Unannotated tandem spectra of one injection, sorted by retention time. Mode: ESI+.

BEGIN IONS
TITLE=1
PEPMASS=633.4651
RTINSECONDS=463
133.090 1
261.115 2
262.115 1
311.260 1
317.187 1
335.195 1
337.109 2
343.229 1
409.129 1
410.138 2
411.141 1
508.212 1
630.250 10
631.254 4
631.301 1
631.440 2
633.465 100
END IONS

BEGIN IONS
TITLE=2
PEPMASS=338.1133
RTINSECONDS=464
95.088 16
107.088 10
111.059 12
123.047 11
165.094 93
169.000 11
179.107 22
193.127 50
194.129 15
291.201 15
338.114 100
END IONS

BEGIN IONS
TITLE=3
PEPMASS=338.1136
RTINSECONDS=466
93.073 13
95.090 26
105.036 16
165.094 71
166.101 20
179.116 15
193.128 14
338.113 100
END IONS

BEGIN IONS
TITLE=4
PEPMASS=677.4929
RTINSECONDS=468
133.087 1
184.078 1
337.110 8
338.114 1
355.290 1
363.258 1
365.142 16
366.146 4
631.394 1
675.476 1
677.493 100
END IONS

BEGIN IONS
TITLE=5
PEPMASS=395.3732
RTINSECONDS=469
81.072 26
95.088 23
105.072 19
107.088 22
109.103 20
117.072 18
119.088 18
131.088 28
133.104 41
145.104 100
147.119 54
157.104 24
159.120 86
161.135 18
173.136 26
199.152 19
213.168 17
395.374 62
END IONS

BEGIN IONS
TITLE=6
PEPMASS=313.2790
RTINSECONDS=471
81.074 4
85.104 2
95.052 2
95.087 6
105.036 32
106.041 4
109.104 2
149.062 100
150.065 5
257.251 3
311.262 3
313.278 12
END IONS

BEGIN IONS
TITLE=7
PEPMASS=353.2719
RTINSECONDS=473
105.038 14
112.031 61
119.089 16
121.037 17
131.004 55
133.106 25
147.117 15
149.016 31
167.026 45
179.074 32
223.052 49
224.055 14
231.150 16
313.211 21
331.220 100
332.225 37
351.228 30
353.272 37
END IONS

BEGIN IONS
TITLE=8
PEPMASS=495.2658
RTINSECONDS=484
89.061 4
133.089 4
177.113 4
184.075 3
383.142 7
395.304 2
439.200 25
440.201 8
441.213 2
492.348 2
493.263 5
493.335 100
495.263 88
END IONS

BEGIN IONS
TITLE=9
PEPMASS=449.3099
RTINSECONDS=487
89.059 3
133.088 5
149.135 2
171.140 2
177.113 2
182.952 3
184.949 2
239.152 3
339.302 1
355.199 1
362.261 2
363.277 2
405.325 2
435.370 3
447.307 5
447.352 2
449.309 100
END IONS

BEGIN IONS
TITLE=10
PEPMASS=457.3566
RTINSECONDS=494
85.031 8
107.085 4
127.043 14
149.135 4
153.020 11
165.093 4
171.030 9
187.151 5
199.027 29
217.038 8
233.157 6
251.162 4
341.285 6
423.338 8
437.345 13
441.341 7
455.359 7
457.356 100
END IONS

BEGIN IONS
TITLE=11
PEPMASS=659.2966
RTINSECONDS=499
138.060 2
168.065 1
186.082 1
337.109 26
338.110 3
347.258 4
526.192 1
583.254 2
584.268 1
601.321 1
602.330 1
638.317 1
639.322 2
656.463 1
657.462 7
659.298 100
END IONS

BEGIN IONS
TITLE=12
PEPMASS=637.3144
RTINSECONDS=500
83.051 2
147.119 10
239.049 5
295.111 3
325.202 2
337.028 29
338.031 3
393.092 43
394.093 6
469.125 8
525.187 34
526.190 8
581.250 100
582.254 33
583.255 7
637.313 38
END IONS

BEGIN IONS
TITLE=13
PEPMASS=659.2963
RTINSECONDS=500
133.090 2
138.056 3
149.060 3
204.087 3
337.108 100
338.111 15
345.200 3
347.259 27
348.264 4
639.329 4
656.435 3
657.394 3
657.462 18
659.297 70
END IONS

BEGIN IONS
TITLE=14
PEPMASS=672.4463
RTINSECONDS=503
89.062 6
102.071 1
133.089 8
144.079 4
166.093 3
177.115 4
188.106 1
210.119 1
221.140 2
283.266 4
311.299 3
312.301 1
333.192 2
347.260 7
377.216 2
669.442 3
670.441 2
672.445 100
END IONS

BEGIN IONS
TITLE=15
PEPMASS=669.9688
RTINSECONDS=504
89.061 62
133.087 100
144.080 54
155.100 15
166.093 50
177.115 64
188.108 22
221.140 31
283.267 55
311.295 40
333.191 38
337.110 16
347.261 57
377.218 21
421.250 23
657.384 20
666.467 17
667.340 24
END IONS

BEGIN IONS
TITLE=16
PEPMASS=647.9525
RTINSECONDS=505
89.062 5
133.087 9
144.079 4
166.093 3
177.115 6
221.142 2
311.294 3
333.192 3
337.057 3
337.109 100
338.112 16
377.219 4
389.122 5
519.261 9
520.266 3
645.446 4
646.068 3
646.413 4
END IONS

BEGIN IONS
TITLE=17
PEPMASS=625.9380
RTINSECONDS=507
393.977 2
477.995 3
478.999 3
540.013 6
541.014 8
559.026 3
622.036 26
623.039 100
624.041 17
END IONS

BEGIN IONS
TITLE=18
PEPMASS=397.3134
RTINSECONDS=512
81.071 5
95.088 8
107.087 6
109.105 5
119.087 9
129.074 5
133.103 11
135.117 11
143.087 5
145.102 8
147.119 9
157.103 12
159.121 10
161.132 10
251.181 6
379.308 5
395.373 7
397.314 100
END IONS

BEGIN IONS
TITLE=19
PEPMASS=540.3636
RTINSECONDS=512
89.061 5
133.088 13
135.118 4
140.070 8
177.113 10
256.263 5
282.279 5
497.375 4
537.356 5
538.377 4
540.362 100
END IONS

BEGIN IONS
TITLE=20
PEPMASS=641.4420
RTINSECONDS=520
89.061 2
117.092 3
133.089 2
149.067 2
186.128 2
233.179 2
283.265 2
303.137 2
305.157 3
325.205 6
326.203 2
337.106 5
389.255 4
447.297 4
505.340 4
621.435 2
639.440 5
641.444 100
END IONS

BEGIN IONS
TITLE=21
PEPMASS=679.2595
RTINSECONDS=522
243.107 3
337.108 47
338.112 9
365.140 100
366.146 21
367.149 3
675.500 3
675.956 3
676.510 8
677.373 3
677.462 6
END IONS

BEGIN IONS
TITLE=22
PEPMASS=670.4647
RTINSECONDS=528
117.090 3
157.107 2
175.136 4
186.126 1
233.175 2
262.250 1
280.267 5
331.210 2
389.251 2
429.284 1
447.297 2
505.341 2
563.383 1
650.630 4
651.616 2
667.502 4
668.521 2
670.464 100
END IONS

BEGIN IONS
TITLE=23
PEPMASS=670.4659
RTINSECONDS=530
117.092 4
175.133 3
186.127 1
233.176 1
262.259 2
280.270 2
331.213 2
389.252 1
407.214 2
447.297 2
505.341 2
563.382 2
622.430 1
650.613 2
651.618 1
667.529 2
668.469 1
670.466 100
END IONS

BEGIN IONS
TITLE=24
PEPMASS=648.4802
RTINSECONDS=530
87.046 5
99.084 4
108.087 7
115.077 3
117.093 11
157.124 3
158.129 2
175.135 8
264.279 2
278.992 4
337.021 2
337.108 100
338.111 17
645.434 4
645.487 5
646.448 2
END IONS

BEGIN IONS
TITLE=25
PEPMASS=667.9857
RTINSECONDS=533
115.079 48
117.093 100
175.137 47
186.123 37
233.182 45
262.255 74
280.266 79
298.279 41
331.212 34
365.143 43
389.249 67
447.297 54
505.343 68
524.505 35
621.421 35
650.617 93
665.423 42
665.492 81
END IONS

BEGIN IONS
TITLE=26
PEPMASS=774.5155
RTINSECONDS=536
89.060 4
133.090 7
144.078 4
166.093 6
177.115 4
184.076 16
188.107 2
221.143 3
264.270 3
337.108 31
338.112 5
377.220 4
459.328 100
460.332 27
461.337 6
772.525 2
774.512 100
END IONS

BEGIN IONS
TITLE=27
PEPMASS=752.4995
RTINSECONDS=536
89.062 3
133.087 6
144.080 5
166.092 3
177.115 5
184.075 14
188.104 2
210.119 2
333.190 2
377.219 2
385.284 2
386.278 1
421.248 2
749.472 1
749.545 1
750.022 2
750.523 3
752.499 100
END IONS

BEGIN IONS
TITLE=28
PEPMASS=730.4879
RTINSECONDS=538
89.061 4
133.088 7
144.078 4
166.092 3
177.114 3
184.074 16
188.105 3
210.121 1
221.141 1
333.189 1
377.219 1
421.242 1
499.362 1
544.510 1
727.438 1
728.014 1
728.495 2
730.486 100
END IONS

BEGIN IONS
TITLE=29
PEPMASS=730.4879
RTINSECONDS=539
89.062 8
117.092 2
133.088 6
144.078 9
166.092 6
184.075 66
185.078 3
188.105 4
309.202 2
337.105 3
377.212 2
419.223 2
421.241 2
727.505 2
728.499 3
730.486 100
END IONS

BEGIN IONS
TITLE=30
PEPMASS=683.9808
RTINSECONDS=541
87.044 20
89.062 42
117.092 29
133.088 100
144.078 40
175.135 31
177.114 31
337.106 56
338.111 21
365.135 23
366.143 48
367.147 17
389.253 25
447.296 24
505.336 17
563.384 17
621.425 18
681.496 19
END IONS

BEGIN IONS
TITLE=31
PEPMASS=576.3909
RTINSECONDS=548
89.061 4
133.087 5
144.080 4
166.092 1
177.114 4
188.107 1
210.118 1
261.109 1
333.195 2
337.109 2
365.142 1
377.217 1
421.242 1
569.321 2
570.328 1
573.412 1
574.395 1
576.391 100
END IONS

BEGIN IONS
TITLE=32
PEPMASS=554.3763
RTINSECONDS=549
85.103 2
89.062 6
133.088 6
144.079 7
177.114 5
188.113 2
294.322 1
333.188 3
377.219 2
421.256 1
525.285 2
551.335 2
551.403 3
551.633 2
552.406 2
554.377 100
END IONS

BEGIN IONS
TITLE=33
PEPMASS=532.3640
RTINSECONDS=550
89.063 4
133.087 4
166.091 3
177.114 3
333.190 2
377.215 2
525.295 2
532.365 100
END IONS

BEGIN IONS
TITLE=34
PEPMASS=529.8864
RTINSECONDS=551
89.060 46
133.088 100
166.093 39
177.115 66
221.141 40
END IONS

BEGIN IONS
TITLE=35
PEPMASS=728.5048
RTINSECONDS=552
117.091 4
175.135 3
184.075 17
233.172 2
313.201 2
331.214 2
389.255 4
447.296 4
505.339 4
563.380 3
621.424 3
679.463 2
724.973 5
725.499 12
725.837 16
726.173 12
726.505 5
728.505 100
END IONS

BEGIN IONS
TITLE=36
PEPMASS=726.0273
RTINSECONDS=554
117.092 77
157.103 30
175.134 70
184.075 82
186.126 25
233.175 29
331.211 24
361.276 100
364.265 23
389.255 49
447.296 74
505.338 45
563.381 43
621.426 35
679.465 43
723.399 64
724.402 38
724.471 47
END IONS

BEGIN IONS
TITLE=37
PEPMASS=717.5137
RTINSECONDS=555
99.081 25
115.077 37
117.092 100
157.105 25
157.124 30
175.135 82
184.076 40
186.125 24
233.177 45
313.200 27
331.208 28
389.254 75
447.295 92
448.297 21
505.337 76
563.382 62
621.421 53
679.465 41
END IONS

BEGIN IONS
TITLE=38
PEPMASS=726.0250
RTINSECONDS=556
117.092 48
157.106 29
175.135 40
184.075 53
186.126 23
233.177 27
279.270 21
337.107 88
361.276 100
362.278 25
389.251 47
447.297 55
505.340 43
563.380 47
621.423 33
679.463 32
723.399 45
724.468 21
END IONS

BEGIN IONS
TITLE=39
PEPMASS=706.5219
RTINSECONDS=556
87.045 2
99.081 3
108.087 6
115.075 2
117.092 7
137.109 3
157.124 4
175.134 6
184.075 100
185.077 6
233.176 3
365.138 16
366.142 4
651.345 4
703.546 2
END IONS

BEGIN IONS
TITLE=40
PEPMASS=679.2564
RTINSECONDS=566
184.075 6
282.282 2
337.107 48
338.111 10
365.138 100
366.142 23
367.142 3
677.475 4
END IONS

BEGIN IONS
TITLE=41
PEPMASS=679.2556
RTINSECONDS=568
184.075 8
337.108 53
338.113 9
365.139 100
366.142 28
367.144 3
677.471 4
END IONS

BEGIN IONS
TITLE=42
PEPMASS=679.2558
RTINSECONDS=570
184.075 5
337.106 45
338.112 9
365.139 100
366.141 20
367.143 2
677.466 3
END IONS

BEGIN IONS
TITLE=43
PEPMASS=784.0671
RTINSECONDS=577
117.092 4
175.134 4
184.074 100
185.078 5
186.126 3
389.251 3
447.296 4
505.334 3
563.379 3
621.423 3
679.466 2
737.506 2
END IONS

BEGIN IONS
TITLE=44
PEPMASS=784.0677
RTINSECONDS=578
117.092 6
175.133 4
184.074 100
185.078 5
186.126 2
233.177 3
389.252 4
447.295 4
505.337 4
563.385 4
621.421 4
679.464 3
END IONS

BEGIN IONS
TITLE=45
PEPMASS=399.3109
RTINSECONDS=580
115.965 8
116.970 4
184.075 13
399.311 100
END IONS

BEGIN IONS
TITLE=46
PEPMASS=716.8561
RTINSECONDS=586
117.095 22
175.130 15
184.076 19
252.268 22
264.271 100
265.274 26
380.253 12
389.254 18
409.271 24
438.795 14
447.291 16
467.312 23
518.497 22
525.353 23
536.507 27
537.508 13
563.376 12
621.422 13
END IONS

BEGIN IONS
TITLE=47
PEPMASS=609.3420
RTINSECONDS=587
266.285 4
284.292 4
594.587 5
606.492 3
607.488 5
609.344 100
END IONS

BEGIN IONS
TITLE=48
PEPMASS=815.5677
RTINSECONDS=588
117.092 6
157.124 2
175.133 4
184.075 3
186.125 3
215.145 3
233.174 3
371.246 2
389.252 5
447.298 6
505.341 5
563.385 4
564.390 2
621.422 4
679.462 2
737.508 4
795.545 2
815.566 100
END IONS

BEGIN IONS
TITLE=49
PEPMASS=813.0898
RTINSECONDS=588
99.081 31
117.092 64
157.104 29
157.122 23
175.135 72
184.075 100
186.126 31
215.147 38
233.177 28
331.215 23
371.244 27
389.252 53
447.295 71
505.341 61
563.378 61
621.421 42
679.467 40
737.508 29
END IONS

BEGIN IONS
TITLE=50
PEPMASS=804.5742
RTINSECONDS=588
115.075 19
117.092 56
157.104 22
157.124 19
175.134 58
184.075 100
233.177 28
313.204 23
331.215 20
389.255 37
447.294 41
505.337 43
563.378 40
621.421 32
679.462 27
737.507 29
795.555 25
802.892 31
END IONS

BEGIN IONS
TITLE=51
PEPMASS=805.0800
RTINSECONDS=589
115.076 42
117.093 100
157.106 31
157.123 31
175.134 76
184.075 98
186.125 33
233.176 53
389.256 58
447.295 78
505.337 70
563.379 58
621.421 52
679.462 45
737.504 42
795.549 38
803.233 43
803.567 32
END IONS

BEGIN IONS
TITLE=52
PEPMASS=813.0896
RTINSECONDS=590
99.080 38
115.077 35
117.091 87
157.107 39
157.121 52
175.134 84
184.073 51
186.123 50
233.175 45
331.214 31
389.254 67
447.295 97
505.337 98
563.382 67
621.420 100
622.423 32
679.464 71
737.509 42
END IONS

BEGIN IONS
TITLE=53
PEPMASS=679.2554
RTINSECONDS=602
337.106 53
338.108 9
365.138 100
366.142 19
367.145 3
END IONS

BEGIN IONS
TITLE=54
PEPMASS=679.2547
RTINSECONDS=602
337.106 52
338.111 9
365.137 100
366.142 24
367.143 3
677.489 2
END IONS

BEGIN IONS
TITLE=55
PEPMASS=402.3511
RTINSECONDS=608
105.035 5
115.965 5
117.959 6
121.066 6
136.054 50
137.060 100
138.067 48
149.096 6
150.068 17
163.077 19
177.093 92
178.096 10
191.108 6
192.115 5
399.310 11
400.311 19
402.350 52
END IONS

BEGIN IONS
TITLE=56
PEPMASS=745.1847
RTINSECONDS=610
117.093 7
175.133 5
351.224 6
380.751 5
409.271 8
438.289 13
447.291 11
467.311 9
467.814 5
496.332 6
505.340 10
525.354 9
554.374 5
621.422 5
679.456 7
737.507 7
738.513 9
745.187 100
END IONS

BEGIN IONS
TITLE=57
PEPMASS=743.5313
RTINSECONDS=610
117.092 100
175.134 42
186.125 46
233.174 45
313.198 38
380.744 36
389.252 44
409.269 54
438.293 77
447.294 77
467.316 63
496.333 36
505.342 40
525.354 61
554.375 40
563.383 45
679.464 47
737.511 56
END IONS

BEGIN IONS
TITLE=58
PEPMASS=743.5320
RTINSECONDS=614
117.091 100
175.135 67
233.177 50
351.225 48
380.249 61
389.250 68
409.271 72
438.293 91
438.790 53
447.296 89
467.312 100
496.331 64
496.836 62
505.340 75
563.378 77
621.419 60
679.467 87
737.503 54
END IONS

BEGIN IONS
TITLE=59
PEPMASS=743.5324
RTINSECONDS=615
115.076 44
117.092 99
175.132 52
186.127 63
380.249 44
389.253 67
409.273 52
409.770 49
438.284 49
447.293 88
467.311 100
496.329 61
505.336 57
525.351 51
525.856 46
563.378 49
679.468 52
737.508 86
END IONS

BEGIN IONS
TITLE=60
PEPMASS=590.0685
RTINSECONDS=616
117.090 3
155.079 3
174.073 8
191.023 3
203.095 10
204.094 2
232.114 5
249.062 5
261.133 3
264.269 6
307.100 4
365.147 3
389.252 6
447.302 4
505.338 5
539.278 3
563.383 5
590.069 100
END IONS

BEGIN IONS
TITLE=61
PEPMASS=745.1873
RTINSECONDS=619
117.091 12
351.227 6
380.249 6
409.268 12
438.289 13
438.794 6
447.293 8
467.319 8
467.806 5
496.332 10
496.835 6
505.338 10
525.356 6
554.385 7
621.419 8
679.464 12
737.505 9
745.184 100
END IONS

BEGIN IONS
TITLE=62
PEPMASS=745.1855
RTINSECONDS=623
117.092 6
380.246 8
389.252 10
409.270 10
438.292 16
438.790 6
447.294 8
467.312 10
496.328 7
505.338 8
525.350 6
563.378 5
612.926 5
621.424 6
679.463 8
737.507 13
738.503 6
745.184 100
END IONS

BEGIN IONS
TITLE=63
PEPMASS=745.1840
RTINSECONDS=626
99.081 7
117.093 11
175.134 8
186.123 8
380.242 8
389.252 8
409.269 13
438.287 10
447.296 13
467.311 8
467.813 8
496.336 12
525.355 11
583.391 6
621.422 7
679.468 8
737.513 10
745.187 100
END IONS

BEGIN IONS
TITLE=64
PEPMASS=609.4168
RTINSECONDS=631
155.079 10
174.071 11
175.074 7
203.095 9
204.091 6
209.030 6
232.116 10
249.064 13
261.135 4
389.249 8
409.265 4
438.283 5
447.296 9
505.336 7
539.271 5
563.380 6
597.318 5
609.416 100
END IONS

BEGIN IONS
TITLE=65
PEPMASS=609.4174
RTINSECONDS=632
117.091 4
155.079 5
174.073 7
175.136 4
203.094 9
232.115 6
233.115 5
249.060 6
261.136 4
307.105 4
365.146 4
409.771 4
438.292 4
447.294 8
505.335 6
539.272 4
563.377 7
609.416 100
END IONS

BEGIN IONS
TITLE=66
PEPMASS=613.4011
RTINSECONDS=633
174.074 18
203.095 25
209.032 12
247.050 13
249.064 14
261.134 13
307.103 18
365.148 12
423.193 14
481.230 13
505.333 13
539.266 16
563.380 19
609.750 80
610.086 100
610.345 28
610.419 82
610.758 28
END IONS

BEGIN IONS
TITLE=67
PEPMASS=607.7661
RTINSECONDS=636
117.092 45
155.077 32
175.135 43
186.130 28
203.093 39
249.062 50
278.287 45
290.148 27
380.245 34
389.254 68
447.295 100
467.309 49
496.336 40
505.336 99
506.343 38
554.385 28
563.381 32
605.432 47
END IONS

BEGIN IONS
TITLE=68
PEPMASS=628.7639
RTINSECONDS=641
117.093 5
155.079 4
174.074 4
203.094 4
204.091 4
232.115 5
249.063 5
261.137 4
317.171 10
380.246 4
389.252 9
438.293 6
447.296 8
467.305 5
505.339 8
563.377 8
621.421 7
628.763 100
END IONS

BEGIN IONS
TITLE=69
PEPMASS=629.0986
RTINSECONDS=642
117.092 4
155.079 3
174.072 4
175.135 3
203.092 3
204.095 3
209.034 3
232.116 4
313.201 3
389.253 6
409.269 4
438.294 5
447.297 5
467.307 3
505.341 7
563.379 6
621.421 7
629.098 100
END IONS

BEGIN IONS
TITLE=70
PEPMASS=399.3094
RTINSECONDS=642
115.966 11
116.971 7
133.976 10
379.323 3
399.309 100
END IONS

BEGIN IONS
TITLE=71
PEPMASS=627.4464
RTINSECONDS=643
117.091 17
157.104 10
174.073 16
175.134 13
351.224 10
380.249 10
389.254 20
409.266 19
438.291 17
447.295 39
467.313 14
496.329 14
505.335 26
542.016 14
563.377 18
621.418 18
624.037 100
625.034 18
END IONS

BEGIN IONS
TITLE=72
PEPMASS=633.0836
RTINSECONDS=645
99.081 13
174.073 25
203.094 20
209.030 12
232.114 22
233.110 14
249.063 20
307.106 13
365.144 14
481.234 13
505.337 16
539.273 13
563.381 18
597.312 16
621.423 17
629.432 94
629.767 100
630.102 44
END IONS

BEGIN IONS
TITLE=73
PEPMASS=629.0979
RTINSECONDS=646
117.091 4
174.074 3
203.095 3
249.061 3
313.200 4
331.211 3
380.251 3
389.253 6
409.272 5
438.293 5
438.792 3
447.295 8
467.311 4
496.337 3
505.334 8
563.376 5
621.424 8
629.099 100
END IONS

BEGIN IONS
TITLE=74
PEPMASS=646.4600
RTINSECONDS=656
117.093 64
157.105 46
174.075 42
175.135 37
186.125 38
337.110 63
380.249 57
389.253 95
409.266 62
438.291 99
447.296 99
467.313 54
496.336 41
505.342 56
506.344 39
525.351 52
563.382 100
621.421 89
END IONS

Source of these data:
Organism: Homo sapiens
Mass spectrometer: maXis
Preparation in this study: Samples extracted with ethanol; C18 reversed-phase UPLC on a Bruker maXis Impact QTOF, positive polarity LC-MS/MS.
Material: feces
Clinical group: healthy late preterm infant
Method: C18 RP-UPLC maXis Impact positive mode
